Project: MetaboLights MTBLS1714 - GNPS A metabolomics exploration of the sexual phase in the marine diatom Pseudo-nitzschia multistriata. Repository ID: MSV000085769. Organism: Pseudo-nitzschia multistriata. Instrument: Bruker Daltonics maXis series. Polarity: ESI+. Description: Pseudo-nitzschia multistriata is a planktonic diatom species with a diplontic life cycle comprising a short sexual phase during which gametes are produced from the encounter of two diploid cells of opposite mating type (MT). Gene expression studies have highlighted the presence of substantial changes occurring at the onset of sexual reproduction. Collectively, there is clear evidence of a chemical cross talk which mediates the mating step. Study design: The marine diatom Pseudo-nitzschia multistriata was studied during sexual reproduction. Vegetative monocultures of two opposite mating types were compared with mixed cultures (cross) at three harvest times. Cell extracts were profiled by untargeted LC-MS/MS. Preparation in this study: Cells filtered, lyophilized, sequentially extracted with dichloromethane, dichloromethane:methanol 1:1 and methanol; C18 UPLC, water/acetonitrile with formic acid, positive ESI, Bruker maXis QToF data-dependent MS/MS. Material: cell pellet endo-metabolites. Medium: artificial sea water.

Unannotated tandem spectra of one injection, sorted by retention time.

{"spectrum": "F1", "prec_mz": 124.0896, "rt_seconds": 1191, "productMz": [124.087, 122.097, 83.061, 79.055, 82.066], "i": [100, 29, 5, 3, 3]}

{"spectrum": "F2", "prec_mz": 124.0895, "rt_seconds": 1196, "productMz": [124.087, 122.097, 83.061, 106.065], "i": [100, 36, 6, 4]}

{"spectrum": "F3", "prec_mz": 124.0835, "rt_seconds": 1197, "productMz": [124.087, 122.097, 83.060, 106.065], "i": [100, 34, 5, 5]}

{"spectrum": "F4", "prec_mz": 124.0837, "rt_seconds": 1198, "productMz": [124.087, 122.096, 83.061], "i": [100, 28, 5]}

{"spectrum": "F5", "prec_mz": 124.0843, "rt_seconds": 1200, "productMz": [124.087, 122.097, 83.060, 82.065], "i": [100, 34, 6, 3]}

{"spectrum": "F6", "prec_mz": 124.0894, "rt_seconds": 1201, "productMz": [124.087, 122.097, 83.061, 106.065], "i": [100, 32, 8, 3]}

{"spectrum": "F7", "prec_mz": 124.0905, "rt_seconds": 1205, "productMz": [124.087, 122.097, 83.060, 77.038], "i": [100, 24, 4, 3]}

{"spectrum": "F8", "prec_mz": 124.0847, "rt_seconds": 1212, "productMz": [124.087, 122.097, 83.061, 106.066, 82.065], "i": [100, 33, 6, 3, 3]}

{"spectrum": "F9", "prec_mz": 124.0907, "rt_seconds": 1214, "productMz": [124.087, 122.097, 83.061, 106.065], "i": [100, 30, 5, 3]}

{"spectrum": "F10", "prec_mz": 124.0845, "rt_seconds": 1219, "productMz": [124.087, 122.096, 83.060, 106.065], "i": [100, 36, 6, 3]}

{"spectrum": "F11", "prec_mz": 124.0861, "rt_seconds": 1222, "productMz": [124.087, 122.097, 83.061, 106.065], "i": [100, 27, 6, 4]}

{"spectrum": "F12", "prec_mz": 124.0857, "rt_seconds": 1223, "productMz": [124.087, 122.096, 83.060, 107.072, 106.065], "i": [100, 30, 6, 4, 2]}

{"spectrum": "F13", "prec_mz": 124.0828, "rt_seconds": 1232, "productMz": [122.096, 83.060], "i": [100, 22]}

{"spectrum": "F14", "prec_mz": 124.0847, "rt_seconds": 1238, "productMz": [124.087, 122.096, 83.060, 106.066, 79.054], "i": [100, 30, 5, 4, 2]}

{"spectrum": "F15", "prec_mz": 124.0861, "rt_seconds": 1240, "productMz": [124.087, 122.096, 83.060, 106.065], "i": [100, 27, 4, 2]}

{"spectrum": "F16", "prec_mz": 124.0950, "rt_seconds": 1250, "productMz": [122.097, 83.060, 106.066, 79.054], "i": [100, 22, 10, 9]}

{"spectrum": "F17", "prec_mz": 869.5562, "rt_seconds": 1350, "productMz": [869.555, 487.248, 488.251, 591.259, 459.216, 473.232, 593.273, 444.229, 445.237, 460.224, 474.238, 459.253, 531.239, 472.224, 592.266, 461.231, 532.242, 226.952], "i": [100, 40, 17, 16, 13, 13, 13, 11, 11, 10, 9, 9, 8, 8, 8, 6, 6, 6]}

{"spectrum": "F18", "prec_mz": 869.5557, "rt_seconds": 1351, "productMz": [869.556, 487.248, 473.232, 488.252, 591.259, 459.252, 444.229, 531.238, 459.216, 445.236, 593.273, 460.222, 474.239, 532.243, 592.263, 429.206, 472.223, 458.246], "i": [100, 53, 18, 18, 14, 13, 12, 11, 11, 11, 10, 8, 8, 8, 6, 6, 6, 5]}

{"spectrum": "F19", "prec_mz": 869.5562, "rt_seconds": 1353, "productMz": [869.556, 487.248, 488.252, 591.259, 459.253, 473.231, 445.236, 531.238, 444.230, 459.217, 474.239, 593.274, 472.225, 460.222, 592.263, 429.206, 532.244, 503.242], "i": [100, 49, 20, 17, 14, 14, 14, 13, 11, 11, 10, 9, 9, 8, 7, 6, 6, 5]}

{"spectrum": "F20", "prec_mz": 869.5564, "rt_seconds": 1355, "productMz": [869.556, 487.249, 488.252, 591.259, 473.232, 459.251, 459.217, 474.238, 445.237, 531.236, 444.229, 593.274, 460.222, 592.264, 532.243, 429.207, 461.230, 472.224], "i": [100, 50, 19, 17, 14, 12, 11, 10, 10, 9, 9, 8, 7, 6, 6, 6, 5, 5]}

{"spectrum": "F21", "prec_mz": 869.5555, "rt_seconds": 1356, "productMz": [869.556, 487.248, 591.259, 488.252, 473.232, 445.236, 531.238, 459.253, 444.229, 474.238, 459.217, 532.243, 592.263, 472.226, 460.222, 593.274, 430.213, 475.244], "i": [100, 53, 19, 18, 15, 13, 12, 11, 11, 10, 10, 8, 7, 7, 7, 7, 5, 5]}

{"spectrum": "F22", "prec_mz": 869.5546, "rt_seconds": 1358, "productMz": [869.557, 487.248, 488.252, 591.259, 473.233, 445.236, 459.253, 531.238, 474.238, 459.217, 444.229, 592.264, 460.223, 472.225, 532.244, 593.274, 489.228, 429.206], "i": [100, 48, 21, 20, 15, 12, 12, 11, 10, 10, 10, 8, 7, 7, 7, 6, 5, 5]}

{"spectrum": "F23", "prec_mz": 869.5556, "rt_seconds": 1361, "productMz": [869.556, 487.249, 488.252, 591.259, 473.232, 459.253, 531.239, 445.237, 474.239, 459.217, 444.230, 592.264, 532.244, 472.225, 460.223, 458.245, 446.243, 429.207], "i": [100, 59, 20, 19, 18, 14, 13, 13, 12, 12, 11, 8, 8, 7, 7, 7, 6, 6]}

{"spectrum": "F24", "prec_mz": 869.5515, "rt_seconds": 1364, "productMz": [869.556, 487.249, 488.252, 591.259, 473.232, 444.230, 531.239, 459.253, 459.218, 445.237, 474.239, 532.243, 592.263, 472.225, 460.222, 475.245, 429.207, 489.229], "i": [100, 51, 21, 18, 18, 13, 13, 13, 12, 12, 11, 7, 7, 7, 6, 5, 5, 5]}

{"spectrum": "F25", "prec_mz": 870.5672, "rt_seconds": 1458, "productMz": [460.225, 533.255, 461.232, 593.275, 459.218, 445.202, 433.238, 505.223, 446.209, 431.187, 447.217, 534.258, 594.279, 870.565, 592.268, 462.236, 434.244, 432.192], "i": [100, 78, 76, 73, 67, 40, 36, 34, 32, 31, 30, 26, 25, 25, 23, 20, 17, 16]}

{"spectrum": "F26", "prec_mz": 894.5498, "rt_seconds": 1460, "productMz": [539.241, 894.557, 540.245, 615.257, 510.202, 524.217, 616.260, 511.206, 541.248, 525.221, 614.249, 509.194, 495.178, 583.231], "i": [100, 42, 40, 31, 21, 13, 13, 9, 7, 5, 4, 4, 3, 3]}

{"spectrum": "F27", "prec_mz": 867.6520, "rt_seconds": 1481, "productMz": [593.275, 460.225, 533.254, 459.217, 461.233, 867.646, 445.202, 446.208, 431.186, 505.222, 433.238, 592.265, 447.216, 473.233, 417.207, 432.193, 534.254, 434.247], "i": [100, 77, 76, 56, 47, 47, 34, 32, 31, 30, 26, 25, 24, 12, 11, 11, 10, 9]}

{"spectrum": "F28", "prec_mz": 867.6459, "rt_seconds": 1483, "productMz": [593.274, 460.225, 459.217, 533.254, 461.232, 867.644, 445.201, 431.185, 447.217, 433.239, 505.223, 446.208, 592.267, 473.233, 417.206, 432.192, 431.220], "i": [100, 80, 73, 70, 55, 40, 29, 29, 29, 27, 26, 24, 22, 14, 14, 12, 9]}

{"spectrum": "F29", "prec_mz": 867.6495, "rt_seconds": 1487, "productMz": [593.275, 460.226, 533.254, 867.646, 461.232, 459.217, 445.201, 592.266, 433.238, 505.221, 431.186, 447.217, 446.210, 473.233, 519.236, 594.277, 487.251, 432.231], "i": [100, 65, 60, 53, 45, 41, 27, 26, 26, 24, 24, 17, 15, 11, 10, 10, 10, 9]}

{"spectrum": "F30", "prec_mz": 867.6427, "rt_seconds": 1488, "productMz": [593.275, 460.225, 533.254, 867.646, 459.217, 461.233, 433.238, 445.201, 505.222, 447.218, 446.209, 592.266, 431.186, 473.234, 519.239, 432.231, 474.238, 445.236], "i": [100, 70, 69, 69, 63, 52, 36, 32, 25, 21, 20, 19, 19, 15, 13, 10, 10, 10]}

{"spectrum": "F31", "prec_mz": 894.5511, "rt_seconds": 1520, "productMz": [539.241, 894.557, 615.258, 540.245, 510.204, 616.259, 511.205, 524.219, 525.220, 824.682, 495.179, 523.209, 509.193], "i": [100, 92, 57, 36, 30, 21, 16, 14, 9, 8, 7, 7, 6]}

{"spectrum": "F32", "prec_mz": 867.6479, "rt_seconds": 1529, "productMz": [593.276, 460.225, 459.218, 533.254, 461.233, 445.203, 433.238, 592.268, 867.646, 505.223, 446.208, 447.217, 431.186, 473.234, 594.277, 417.208, 434.245, 519.239], "i": [100, 51, 50, 41, 33, 21, 18, 17, 15, 14, 13, 11, 11, 9, 7, 7, 5, 5]}

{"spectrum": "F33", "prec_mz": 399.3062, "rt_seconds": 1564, "productMz": [399.308, 129.988], "i": [100, 16]}

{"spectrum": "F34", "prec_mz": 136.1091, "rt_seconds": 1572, "productMz": [136.112, 121.088, 120.081, 77.038, 134.096, 79.054], "i": [100, 12, 12, 8, 6, 5]}

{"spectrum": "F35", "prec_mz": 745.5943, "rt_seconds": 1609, "productMz": [745.594, 743.577], "i": [100, 4]}

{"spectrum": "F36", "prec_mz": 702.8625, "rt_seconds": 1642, "productMz": [226.952, 90.977, 362.927, 158.964, 294.940, 430.915, 227.955], "i": [100, 41, 24, 12, 11, 9, 3]}

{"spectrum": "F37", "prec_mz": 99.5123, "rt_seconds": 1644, "productMz": [87.004, 72.937, 77.999, 88.004, 97.010, 98.007, 57.935, 89.002, 81.937, 96.010, 82.996, 78.999, 55.934, 79.996, 59.930, 68.993, 83.997], "i": [100, 42, 42, 41, 29, 20, 20, 19, 18, 17, 17, 14, 9, 8, 8, 7, 6]}

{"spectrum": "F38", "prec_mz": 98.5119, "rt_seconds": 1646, "productMz": [87.004, 77.999, 72.937, 81.937, 82.996, 88.004, 96.009, 97.009, 55.934, 57.935, 78.999, 86.007, 68.994, 89.002, 97.000, 74.937, 70.942], "i": [100, 48, 41, 27, 19, 19, 17, 13, 9, 7, 7, 6, 5, 4, 4, 3, 3]}

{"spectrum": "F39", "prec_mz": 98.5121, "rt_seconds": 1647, "productMz": [87.004, 77.999, 72.937, 81.937, 82.996, 96.009, 88.004, 55.935, 68.993, 97.009, 78.999, 57.935, 86.006, 89.002, 97.000], "i": [100, 49, 41, 23, 23, 19, 13, 12, 9, 8, 8, 5, 4, 4, 4]}

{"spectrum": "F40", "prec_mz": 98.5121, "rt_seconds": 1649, "productMz": [87.004, 77.999, 82.996, 72.937, 81.937, 96.009, 88.004, 68.993, 86.006, 55.934, 97.000, 97.010, 89.002], "i": [100, 55, 29, 26, 15, 13, 10, 9, 6, 5, 5, 4, 3]}

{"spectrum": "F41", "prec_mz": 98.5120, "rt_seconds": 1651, "productMz": [87.004, 77.999, 72.937, 82.996, 96.009, 81.937, 68.993, 88.004, 55.934, 97.009, 97.000], "i": [100, 54, 26, 21, 17, 14, 8, 6, 4, 3, 3]}

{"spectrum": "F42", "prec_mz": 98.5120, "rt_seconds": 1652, "productMz": [87.004, 77.999, 82.996, 72.937, 96.009, 81.937, 68.993, 88.004, 55.934, 86.006, 97.009, 78.999, 97.000], "i": [100, 51, 31, 24, 15, 13, 8, 6, 5, 4, 4, 4, 4]}

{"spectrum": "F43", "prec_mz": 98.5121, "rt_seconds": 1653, "productMz": [87.004, 77.999, 72.937, 82.996, 96.009, 81.937, 68.993, 97.000, 88.004, 86.006, 55.934, 97.009], "i": [100, 52, 28, 28, 17, 14, 7, 6, 6, 5, 4, 3]}

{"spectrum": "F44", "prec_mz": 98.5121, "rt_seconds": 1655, "productMz": [87.004, 77.999, 72.937, 82.996, 81.937, 96.010, 68.993, 88.004, 97.000, 55.934, 86.006, 97.009], "i": [100, 58, 29, 26, 16, 16, 7, 6, 5, 5, 4, 3]}

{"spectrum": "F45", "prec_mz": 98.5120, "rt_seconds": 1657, "productMz": [87.004, 77.999, 72.937, 81.937, 82.997, 96.010, 68.993, 55.934, 88.005, 86.006, 97.000, 77.001, 78.999], "i": [100, 50, 39, 24, 20, 18, 9, 8, 8, 4, 4, 3, 3]}

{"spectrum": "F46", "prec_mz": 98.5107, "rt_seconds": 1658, "productMz": [87.004, 77.999, 72.937, 82.996, 81.937, 96.010, 68.994, 55.934, 88.004, 86.006, 97.000], "i": [100, 55, 37, 26, 23, 18, 9, 8, 7, 5, 4]}

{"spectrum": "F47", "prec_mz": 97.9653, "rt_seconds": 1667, "productMz": [87.004, 77.999, 72.937, 81.937, 82.997, 96.010, 55.934, 68.993, 88.004, 86.007], "i": [100, 43, 31, 22, 21, 18, 7, 6, 4, 4]}

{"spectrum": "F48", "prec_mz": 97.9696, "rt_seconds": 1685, "productMz": [87.004, 77.999, 72.937, 82.997, 81.937, 96.009, 68.994, 55.934, 88.004], "i": [100, 51, 29, 19, 16, 15, 9, 7, 5]}

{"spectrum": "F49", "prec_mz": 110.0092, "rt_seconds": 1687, "productMz": [87.004, 77.999, 82.996, 96.010, 81.937, 99.948, 72.937, 88.004, 97.010, 68.993], "i": [100, 37, 19, 18, 12, 12, 11, 9, 8, 6]}
